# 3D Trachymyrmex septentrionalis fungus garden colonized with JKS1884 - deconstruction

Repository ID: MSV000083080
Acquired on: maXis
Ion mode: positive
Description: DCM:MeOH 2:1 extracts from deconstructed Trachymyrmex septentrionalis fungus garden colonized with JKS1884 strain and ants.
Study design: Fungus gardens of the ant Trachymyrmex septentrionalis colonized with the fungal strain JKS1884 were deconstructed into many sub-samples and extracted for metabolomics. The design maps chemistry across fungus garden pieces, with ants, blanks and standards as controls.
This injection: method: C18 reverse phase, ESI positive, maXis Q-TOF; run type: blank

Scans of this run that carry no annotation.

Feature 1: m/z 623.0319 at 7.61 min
strong (>30%): 540.0067 623.0323 477.9894 558.0173
medium (5-30%): 475.9936 393.9705 455.9875 413.9764 415.9730 541.0087 331.9528 351.9598 457.9828 289.9424 269.9371 373.9643 329.9580
weak (<5%): 333.9525

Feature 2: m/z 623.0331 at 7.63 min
strong (>30%): 540.0055 623.0311 477.9891 558.0162
medium (5-30%): 393.9700 475.9920 455.9865 413.9757 415.9716 331.9549 541.0085 351.9609 457.9818 289.9413 329.9572
weak (<5%): 291.9386 373.9660 290.9283

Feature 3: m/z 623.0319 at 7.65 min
strong (>30%): 540.0079 623.0334 477.9896 558.0179
medium (5-30%): 475.9940 393.9708 455.9879 413.9774 415.9737 331.9536 541.0079 351.9617 457.9841 289.9427
weak (<5%): 287.9507 478.9817 269.9365 416.9598

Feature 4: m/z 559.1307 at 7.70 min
strong (>30%): 559.1311
medium (5-30%): 227.0419 357.0667 225.0460
weak (<5%): 301.0595 286.0110 226.0443 224.0660 299.0630 355.0786 223.0613 358.0729 303.0141 287.0055 359.0525 356.0705 303.0529 306.0189

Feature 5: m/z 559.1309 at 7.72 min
strong (>30%): 559.1322
medium (5-30%): 225.0451 223.0652 301.0560 357.0708
weak (<5%): 226.0443 227.0376 287.0082 356.0714 285.0045 355.0710 300.0612 302.0595 299.0664 358.0666 224.0656 305.0215 373.0934

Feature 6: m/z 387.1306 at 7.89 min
strong (>30%): 167.0573 299.0630 149.0463
medium (5-30%): 281.0499 283.0314 168.0545 169.0526 147.0646 300.0594 301.0514 285.0187 286.0157 166.0608 269.9744 193.0891 282.0479 210.9666 225.0435

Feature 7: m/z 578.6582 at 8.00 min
strong (>30%): 578.6564
medium (5-30%): 576.6462 576.5601 352.4009 251.1334 326.3837 462.3576 256.3126 268.2793 576.4637 545.4473 496.4089

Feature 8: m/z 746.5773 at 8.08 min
strong (>30%): 184.0742
medium (5-30%): 605.5607 603.5392 604.5374 606.5610 265.2545 339.2868 185.0744 341.3129 685.4401 461.2029 430.8729 267.2666 675.9019 306.2893 308.2938 300.3180 121.1001

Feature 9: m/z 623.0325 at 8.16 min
strong (>30%): 540.0067 623.0323 477.9884 558.0168
medium (5-30%): 475.9930 393.9707 455.9868 415.9720 413.9760 331.9559 351.9617 541.0099 620.7109 289.9448 457.9857 353.9571 559.0204
weak (<5%): 478.9890

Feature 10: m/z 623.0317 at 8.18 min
strong (>30%): 540.0063 623.0327 477.9896 558.0168
medium (5-30%): 393.9714 475.9945 455.9880 331.9517 413.9756 415.9734 541.0094 620.7049 351.9577 353.9568 289.9448 287.9476
weak (<5%): 457.9815 269.9379

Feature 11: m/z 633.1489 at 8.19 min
strong (>30%): 633.1508
medium (5-30%): 301.0585 357.0676 223.0646
weak (<5%): 355.0690 299.0602 361.0269 358.0719 300.0644 375.0930 285.0128 356.0698 224.0655 225.0520 373.0997 226.0473 360.0264 359.0283

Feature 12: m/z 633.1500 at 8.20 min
strong (>30%): 633.1490
medium (5-30%): 357.0677 301.0585 355.0684 225.0433 223.0640 299.0613 356.0721 300.0623
weak (<5%): 361.0262 287.0084 285.0052 226.0414 224.0633 286.0077 227.0421 358.0704 360.0240

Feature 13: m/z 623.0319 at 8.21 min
strong (>30%): 540.0057 623.0309 477.9894 558.0173
medium (5-30%): 475.9937 393.9693 455.9884 413.9769 415.9721 541.0071 331.9523 620.7047 351.9601 289.9425 353.9542
weak (<5%): 352.9431 287.9482 478.9879

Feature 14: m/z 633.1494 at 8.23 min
strong (>30%): 633.1516
medium (5-30%): 301.0576 357.0672 225.0424 223.0674 299.0623 224.0640 227.0426 356.0666 285.0090 226.0421 355.0615 286.0100 329.2199 376.0814 305.0206
weak (<5%): 359.0448 358.0589

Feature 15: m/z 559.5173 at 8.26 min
strong (>30%): 559.5208
medium (5-30%): 405.1811 352.9041 312.3026
weak (<5%): 254.2689 515.3528 238.9706 183.0723 286.9206

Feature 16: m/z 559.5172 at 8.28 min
strong (>30%): 559.5162
medium (5-30%): 557.0783
weak (<5%): 300.0617 202.8981 265.1002 291.0646 460.1762

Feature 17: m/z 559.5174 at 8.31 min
strong (>30%): 559.5169
medium (5-30%): 107.0870 184.8924 385.2685 468.7929 387.2571 306.2242 500.3946 218.1194

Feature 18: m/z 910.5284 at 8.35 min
strong (>30%): 305.9795
medium (5-30%): 247.1664 306.9801 910.5195 283.0164 303.9855
weak (<5%): 628.2589 335.2156 283.9661 184.0771 307.9708 260.9088 613.2760 751.5097 289.9875 569.3818 107.0884

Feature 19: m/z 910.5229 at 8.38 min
strong (>30%): 305.9813
medium (5-30%): 303.9856 306.9795 184.0723
weak (<5%): 307.9763 246.9125 283.9870 118.0891 341.0190 598.5629 190.7894 102.0966 146.9859 125.0755 247.1647

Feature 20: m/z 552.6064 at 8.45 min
strong (>30%): 296.3315 550.6242 552.6036
medium (5-30%): 282.3169 534.5865 297.3335 284.3299
weak (<5%): 298.3303 189.0177 337.3730 327.1526 342.1757 535.6038 241.1396 283.0426 408.4526 155.1032 301.3322

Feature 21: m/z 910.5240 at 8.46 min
strong (>30%): 305.9801
medium (5-30%): 306.9833 303.9919 104.1096
weak (<5%): 286.9915 124.0877 502.8871 99.0449 307.9642

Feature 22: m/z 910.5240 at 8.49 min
strong (>30%): 305.9805
medium (5-30%): 306.9850 910.5201 283.0155 307.9776
weak (<5%): 280.1750 146.9868 184.0734 247.1635 246.9169 811.5845 628.2631 606.5529 190.1113 179.1456 119.0856 593.2878 104.1041

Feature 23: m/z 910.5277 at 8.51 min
strong (>30%): 305.9793
medium (5-30%): 306.9791 910.5248
weak (<5%): 307.9802 247.1653 303.9910 146.9841

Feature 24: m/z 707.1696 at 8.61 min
strong (>30%): 707.1683
medium (5-30%): 357.0664 355.0708 299.0624
weak (<5%): 356.0702 361.0268 223.0636 301.0616 359.0280 300.0629 360.0286 225.0558 285.0112 358.0688 224.0643 287.0084 373.0999 167.0567

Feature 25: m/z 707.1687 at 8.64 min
strong (>30%): 707.1699
medium (5-30%): 355.0688 357.0665 223.0634 359.0304 299.0642 356.0724 361.0276 167.0578 301.0570
weak (<5%): 300.0613 225.0592 285.0081 358.0671 287.0092 226.0442 227.0411 224.0612

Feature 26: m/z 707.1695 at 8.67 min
strong (>30%): 707.1739
medium (5-30%): 299.0583 357.0648 495.2568 355.0770 356.0720 225.0474 123.1263 371.1040 551.3375 360.0399 607.4005 361.0186 358.0704 608.4053
weak (<5%): 663.4507 301.0578 300.0593

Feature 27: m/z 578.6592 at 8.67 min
strong (>30%): 578.6568
medium (5-30%): 576.6378 300.3344 324.3679
weak (<5%): 270.3101 356.3860 327.3869 575.3439 562.6282 269.3011 352.4062 268.2957 326.3728 352.3876 312.3737 576.5179 273.2578 551.0947

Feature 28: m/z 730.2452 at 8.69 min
strong (>30%): 591.5703 589.5585 592.5748
medium (5-30%): 184.0733 590.5561 339.2900 265.2479 686.4461 340.2884 307.2965 471.3412 135.1181 308.2827 323.2866 253.2847 163.1467 98.9850 97.0675

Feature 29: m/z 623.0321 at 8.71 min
strong (>30%): 540.0054 623.0328 477.9895 558.0164
medium (5-30%): 393.9699 475.9937 455.9863 620.7068 413.9756 415.9712 331.9550 541.0084 351.9607 289.9442 457.9825 287.9486 269.9379 478.9843

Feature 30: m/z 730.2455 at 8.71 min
strong (>30%): 591.5682 589.5506 339.2918
medium (5-30%): 592.5781 184.0704 340.2913 338.2786 337.2739 590.5498 355.0633 591.4921 223.0597 183.2116 299.0537 687.4659 195.0757 265.2549 287.8361

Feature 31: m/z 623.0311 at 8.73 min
strong (>30%): 540.0065 623.0338 477.9885 558.0178
medium (5-30%): 475.9941 393.9717 455.9876 620.7076 413.9763 331.9543 415.9741 541.0112 351.9597 457.9823 289.9437 353.9558 373.9614 269.9369

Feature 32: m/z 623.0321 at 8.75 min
strong (>30%): 540.0061 623.0321 477.9903 558.0169
medium (5-30%): 475.9917 393.9697 455.9873 620.7081 413.9759 415.9715 331.9541 541.0068 351.9598 457.9843 289.9429
weak (<5%): 269.9361 287.9473 291.9366

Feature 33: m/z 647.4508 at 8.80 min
strong (>30%): 647.4524
medium (5-30%): 475.3357 489.3552 490.3651 216.9225 173.1213 181.0814 467.3733 184.1738 155.1067 336.2321 245.1263 392.1947 475.2785 519.3527 131.0439 112.0796 454.3569

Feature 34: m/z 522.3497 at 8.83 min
strong (>30%): 309.1046 366.1675 365.1704 223.0837 310.1133 422.2255 190.8999 249.1812 365.0857 367.1787 440.8433 449.2735 495.8284 193.0826 261.1440 394.2352 221.1302 353.2702

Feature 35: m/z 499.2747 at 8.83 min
strong (>30%): 499.2719
medium (5-30%): 300.3272 171.0165
weak (<5%): 301.3280 253.0410 138.9951 497.2709 457.1695 497.3804 162.0476 219.1714 284.8160 197.0139 468.3479 171.0875 199.0104

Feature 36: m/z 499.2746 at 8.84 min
strong (>30%): 499.2743 300.3260
medium (5-30%): 301.3264
weak (<5%): 282.3083 497.2845 284.3261 197.0726 286.2986 171.0174 123.0893 189.0932 366.3963 391.3044

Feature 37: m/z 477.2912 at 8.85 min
strong (>30%): 253.0412 309.1051
medium (5-30%): 254.0437 365.1662 147.1164 271.0496 310.1081 272.0574
weak (<5%): 383.1738 327.1147 255.0508

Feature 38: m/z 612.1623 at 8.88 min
strong (>30%): 299.0630 355.0674 223.0637 225.0442 609.6755 608.6652
medium (5-30%): 357.0698 300.0629 373.0752 285.0126 352.4012 297.3362 281.0477 301.0620 296.3318 356.0711 224.0652 282.2711

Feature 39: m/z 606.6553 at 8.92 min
strong (>30%): 606.6542
medium (5-30%): 352.3850 323.3333 282.3116 298.3135 297.3293 353.3983 267.2687 354.3733 315.1252 437.2050 296.3193 335.2587 446.3819 124.0938
weak (<5%): 109.1050 284.3434 557.5207

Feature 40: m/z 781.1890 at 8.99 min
strong (>30%): 781.1884
medium (5-30%): 356.0703 355.0690 357.0690 299.0616 223.0648
weak (<5%): 359.0295 301.0592 300.0614 360.0291 361.0254 358.0672 373.0969 372.1016 224.0631 285.0071 429.0894 287.0067

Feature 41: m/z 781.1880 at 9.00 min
strong (>30%): 781.1883
medium (5-30%): 355.0693 357.0673 356.0707 299.0611
weak (<5%): 359.0275 300.0613 223.0634 361.0253 360.0286 285.0114 301.0586 224.0638 373.0964 371.1003 225.0434 372.1020 286.0089

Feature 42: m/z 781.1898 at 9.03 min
strong (>30%): 781.1907
medium (5-30%): 357.0682 300.0689 299.0624 356.0673 301.0621 355.0690 223.0644 430.0866 360.0312 737.5512 358.0621 164.0125 225.0452 303.0177
weak (<5%): 359.0272 361.0221 286.0036

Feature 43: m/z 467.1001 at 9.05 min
strong (>30%): 467.1005
weak (<5%): 272.2877 300.3244 340.3931 301.0510 423.0572 422.2450 162.9047 405.2282 278.1995 226.0562 317.2058 329.1594 352.8371

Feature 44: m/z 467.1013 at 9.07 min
strong (>30%): 467.1013
medium (5-30%): 361.0229
weak (<5%): 224.1527 213.2425 272.2967 286.0303 227.0411 300.3289 184.0728 296.1996 343.0276 212.1510 276.1608

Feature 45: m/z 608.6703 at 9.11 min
strong (>30%): 606.6541 608.6667
medium (5-30%): 296.3340 352.3904 282.3197 591.6504 267.2627 285.3305 590.6714 329.3631 340.3808 324.3231 323.3200 286.3132 564.2717 284.3343
weak (<5%): 297.3259 196.8680

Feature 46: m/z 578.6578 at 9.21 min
strong (>30%): 578.6585
medium (5-30%): 300.3271 270.3135 324.3647 576.6458 296.3320 352.4061 268.2977 282.2767
weak (<5%): 326.3767 338.3773 282.3154 575.4124 270.2766 239.2360 176.0703 323.3185 576.5135

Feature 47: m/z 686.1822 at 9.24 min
strong (>30%): 299.0627 355.0677 223.0634 225.0418
medium (5-30%): 285.0097 300.0617 356.0700 359.0277 429.0891 301.0627 224.0659 373.0875 297.0843 357.0667 303.0213 281.0520 167.0534 226.0439

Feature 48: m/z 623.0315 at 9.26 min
strong (>30%): 540.0058 623.0324 477.9895 558.0161
medium (5-30%): 620.7054 393.9691 475.9931 455.9880 415.9735 331.9552 413.9766 541.0082 351.9599 289.9438 457.9818 353.9527 395.9656 269.9374

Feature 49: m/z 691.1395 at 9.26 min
strong (>30%): 691.1387
medium (5-30%): 689.4997 223.0621 357.0810 301.0577 225.0530 356.0714 405.2333 687.4236 155.1087 326.3473 149.1306 190.9054 359.0345 343.0074 649.0526 188.0512 224.0627

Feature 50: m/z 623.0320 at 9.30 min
strong (>30%): 540.0055 623.0322 477.9883 558.0153
medium (5-30%): 620.7061 393.9687 475.9910 455.9853 413.9742 415.9712 331.9531 541.0062 351.9589 353.9531 289.9430 457.9808 478.9875
weak (<5%): 269.9355

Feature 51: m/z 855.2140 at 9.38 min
strong (>30%): 855.2070
medium (5-30%): 355.0697 357.0694 299.0616 356.0728 359.0268 223.0645 360.0276 361.0259 285.0110
weak (<5%): 300.0616 373.0866 429.0892 372.0993 430.0889 224.0624 371.0963 431.0871

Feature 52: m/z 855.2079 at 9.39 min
strong (>30%): 855.2067
medium (5-30%): 355.0694 356.0702 357.0668 299.0616 359.0270
weak (<5%): 300.0620 360.0283 361.0252 371.0997 358.0661 372.1001 285.0075 431.0888 223.0633 373.0910 301.0602 430.0887

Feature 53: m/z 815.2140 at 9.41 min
strong (>30%): 355.0680 299.0606 239.0944 167.0565 359.0279 285.0091 356.0689
medium (5-30%): 225.0430 300.0634 415.0378 357.0661 344.9766 281.0502 240.0966 360.0294 301.0560 226.0448 303.0183

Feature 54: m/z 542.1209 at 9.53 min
strong (>30%): 542.1214
weak (<5%): 539.6210 301.3275 302.0589 300.3269 538.6163 301.0594 347.9757 167.0610 256.2619 171.0569 303.0598 499.2725 346.9699 299.0653 169.0547 300.0583 302.3339

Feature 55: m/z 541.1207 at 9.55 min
strong (>30%): 541.1207
medium (5-30%): 301.0597 538.6177
weak (<5%): 300.3276 300.0607 299.0615 537.6140 167.0557 302.0597 169.0520 346.9777 168.0566 283.0473 301.3298 361.0258 347.9781 418.0334 239.0958

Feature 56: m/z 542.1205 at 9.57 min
strong (>30%): 542.1198
medium (5-30%): 301.3289 300.3266 538.6075 539.6271 167.0559 256.2635 301.0563
weak (<5%): 302.0507 284.2947 499.2595 302.3258 149.0390 169.0482 286.3268 361.0297 191.0263 257.2414

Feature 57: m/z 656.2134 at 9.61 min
strong (>30%): 237.0781 238.0820
medium (5-30%): 239.0777 294.9291 354.3694 218.9159 188.1127 191.0279 373.0641 167.0414 345.1238 266.1640 272.9777
weak (<5%): 292.1024 432.1644 241.0877 285.8009

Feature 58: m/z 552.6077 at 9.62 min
strong (>30%): 296.3319 550.6288 552.6036
medium (5-30%): 297.3341 534.5973 282.3163 272.2946 356.3860 282.2810 268.2728 357.3952 300.3327 254.2441
weak (<5%): 298.3386 301.3224 338.3832 340.3937 106.0700

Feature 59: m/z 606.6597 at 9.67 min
strong (>30%): 606.6678
medium (5-30%): 267.2649 352.3840 296.3348 604.6722 312.3595 328.3530 323.3293 284.3281 300.3263 298.3368 604.6089 310.3170 338.3843 590.6392 339.3769 370.3685 269.2876

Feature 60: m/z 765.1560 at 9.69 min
strong (>30%): 765.1565
medium (5-30%): 299.0595 355.0707 300.0630 356.0695 357.0696 223.0632 225.0591 301.0603 373.0961 224.0582 359.0269
weak (<5%): 285.0067 358.0663 371.0998 297.0806 372.1014 287.0088
